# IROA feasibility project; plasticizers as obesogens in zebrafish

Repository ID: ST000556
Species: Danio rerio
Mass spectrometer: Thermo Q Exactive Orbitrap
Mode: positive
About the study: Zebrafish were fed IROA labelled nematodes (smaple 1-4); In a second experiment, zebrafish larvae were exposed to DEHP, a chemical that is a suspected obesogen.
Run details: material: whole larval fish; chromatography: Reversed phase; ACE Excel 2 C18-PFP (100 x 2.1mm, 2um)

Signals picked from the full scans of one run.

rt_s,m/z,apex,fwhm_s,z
537,280.174,7.1e4,2,-
537,83.517,6.3e4,2,-
537,70.514,4.8e4,8,-
537,263.148,4.6e4,2,-
538,309.226,1.7e5,4,-
538,343.172,4.6e4,6,1
538,365.119,8.1e4,2,1
538,83.037,6.8e4,4,-
538,331.208,1.3e5,4,1
538,285.130,2.0e5,3,1
538,102.006,8.1e4,4,-
539,265.104,5.3e4,4,-
539,153.054,2.0e5,8,1
539,129.127,1.3e5,7,1
540,73.532,6.9e4,8,-
541,327.177,4.8e4,3,-
541,83.517,8.1e4,8,-
541,363.237,6.5e4,4,1
541,221.609,8.9e4,2,2
541,225.111,5.0e4,3,-
542,102.061,8.9e4,13,-
542,207.158,2.8e5,3,1
542,229.141,1.7e5,3,1
542,224.185,1.1e5,3,-
542,102.005,7.5e4,3,-
543,329.156,3.6e5,3,1
543,70.514,4.8e4,3,-
544,345.227,9.0e4,2,-
544,99.014,7.3e4,10,-
544,82.022,1.9e5,7,-
545,130.509,5.0e4,55,-
545,218.138,1.1e5,2,-
545,177.127,6.0e4,3,-
545,123.049,1.4e5,2,-
545,73.532,7.5e4,4,-
545,343.171,6.4e4,3,-
545,102.006,7.9e4,5,-
545,201.112,7.3e4,5,-
545,223.093,4.8e4,3,-
545,70.514,4.5e4,4,-
546,183.102,1.3e5,3,1
546,186.019,7.0e4,89,-
547,399.199,6.0e4,3,1
547,90.507,7.3e4,2,-
547,130.522,6.0e4,89,-
548,96.526,5.0e4,63,-
548,102.063,6.3e4,1,-
548,73.532,7.3e4,7,-
548,77.999,5.0e4,23,-
548,277.104,9.5e4,6,-
548,255.122,5.4e4,6,-
549,248.111,1.1e5,3,-
549,236.110,8.3e4,2,-
549,272.148,5.0e4,6,-
549,256.129,2.0e5,3,-
549,177.060,5.6e4,3,-
549,329.156,3.8e5,2,1
549,244.128,1.9e5,2,-
549,202.122,9.9e4,3,1
549,102.007,9.4e4,13,-
549,197.120,8.2e4,2,-
549,113.059,6.9e4,4,-
549,162.055,6.9e4,2,-
550,90.503,8.9e4,5,-
550,83.517,6.8e4,2,-
550,70.514,4.6e4,13,-
551,269.135,9.4e4,8,1
551,97.534,5.8e4,88,-
551,387.198,1.1e5,3,1
551,90.521,8.2e4,6,-
551,177.127,1.9e5,3,1
552,345.151,7.0e4,3,1
552,167.106,4.9e4,4,-
552,89.507,2.1e5,17,-
552,91.524,1.2e5,67,-
552,83.037,6.0e4,10,-
552,82.022,2.1e5,16,-
552,110.522,1.4e5,141,-
552,199.130,9.3e4,3,1
552,102.062,9.1e4,4,-
552,90.549,9.0e4,7,-
552,265.082,8.5e4,2,-
552,83.517,7.8e4,2,-
552,177.148,6.6e4,3,-
553,91.024,1.9e5,156,-
553,73.532,6.9e4,1,-
553,219.137,6.7e4,3,-
553,227.128,5.9e4,4,-
553,277.141,5.8e4,2,-
553,139.111,5.0e4,4,-
554,268.085,7.2e4,2,-
554,211.094,6.0e4,3,-
554,134.546,5.2e4,3,-
554,143.551,2.7e5,2,-
554,125.096,2.5e5,2,1
554,143.106,9.2e4,3,-
554,153.091,7.0e4,3,-
554,293.076,5.3e4,2,-
554,251.185,5.2e4,2,-
555,99.014,7.2e4,5,-
555,73.532,6.9e4,2,-
555,82.019,4.6e4,11,-
556,89.507,1.8e5,1,-
558,109.101,1.6e5,3,1
558,155.106,1.3e5,3,1
558,274.164,1.3e5,3,1
558,195.099,8.8e4,3,-
558,147.062,6.2e4,2,-
558,127.111,1.0e5,3,-
558,173.117,6.3e4,3,-
558,279.120,2.3e5,3,1
558,83.517,8.6e4,7,-
558,73.532,7.0e4,3,-
558,295.095,5.2e4,4,-
559,98.014,8.8e4,141,-
559,327.141,5.1e4,7,-
559,257.136,4.9e4,4,-
559,90.507,5.5e4,1,-
559,267.120,9.7e4,5,1
560,90.506,6.0e4,5,-
561,205.059,6.5e4,2,-
561,139.075,7.2e4,3,-
562,236.185,2.9e5,3,1
562,222.170,1.3e5,3,-
562,73.065,2.5e5,3,1
562,89.507,2.0e5,5,-
562,144.559,1.1e5,3,-
562,156.067,9.6e4,3,2
562,241.068,5.0e4,2,-
563,201.112,8.5e4,4,-
564,82.022,1.8e5,2,-
564,90.507,7.7e4,7,-
564,102.008,5.9e4,3,-
564,83.038,5.0e4,2,-
564,251.124,1.9e5,2,1
565,251.162,1.5e5,3,1
565,73.532,7.1e4,18,-
565,229.143,7.0e4,2,-
565,211.169,6.4e4,3,-
565,246.169,5.7e4,2,-
565,82.022,2.0e5,8,-
565,89.507,1.9e5,2,-
565,77.999,4.9e4,36,-
566,195.137,5.7e4,4,-
566,228.133,5.1e4,2,-
567,99.014,7.7e4,17,-
567,83.037,5.7e4,9,-
567,283.093,4.6e4,3,-
567,267.120,2.6e5,3,1
567,90.504,9.2e4,21,-
567,102.006,8.9e4,16,-
567,127.075,8.0e4,3,-
567,262.165,7.4e4,3,-
567,112.018,3.0e5,355,-
567,183.101,6.3e4,10,-
568,89.507,1.8e5,3,-
568,384.295,8.9e4,5,1
568,389.251,6.3e4,5,-
569,198.149,1.0e5,2,1
569,83.517,7.8e4,6,-
569,216.159,1.3e5,2,1
569,89.507,1.9e5,2,-
569,345.227,1.0e5,2,1
569,367.269,5.9e4,5,1
570,102.061,9.4e4,6,-
570,90.548,9.0e4,12,-
570,239.125,2.4e5,3,-
571,184.115,8.1e4,4,-
571,327.216,5.8e4,4,1
572,90.507,5.9e4,5,-
572,89.507,1.9e5,3,-
572,90.504,8.3e4,7,-
573,214.122,4.7e4,3,-
573,421.206,4.5e4,2,-
574,89.507,1.7e5,1,-
574,102.007,9.2e4,7,-
574,90.550,7.1e4,3,-
574,99.014,7.3e4,15,-
575,83.517,8.6e4,9,-
575,109.042,6.1e4,45,-
575,83.037,5.3e4,4,-
575,130.159,5.1e4,3,-
576,227.128,5.9e4,5,-
576,184.123,5.1e4,39,-
576,82.022,2.1e5,4,-
576,97.991,1.5e5,241,-
576,174.185,1.3e5,2,1
576,240.193,6.9e4,2,-
576,90.507,5.6e4,2,-
577,89.507,1.8e5,3,-
577,349.114,4.6e4,3,-
577,305.123,1.8e5,3,1
577,179.106,5.4e4,4,-
577,73.532,7.1e4,2,-
577,83.037,5.4e4,10,-
578,169.086,1.0e5,7,1
578,295.151,1.1e5,2,1
578,281.135,4.7e4,5,-
579,89.507,1.8e5,2,-
579,102.006,9.4e4,9,-
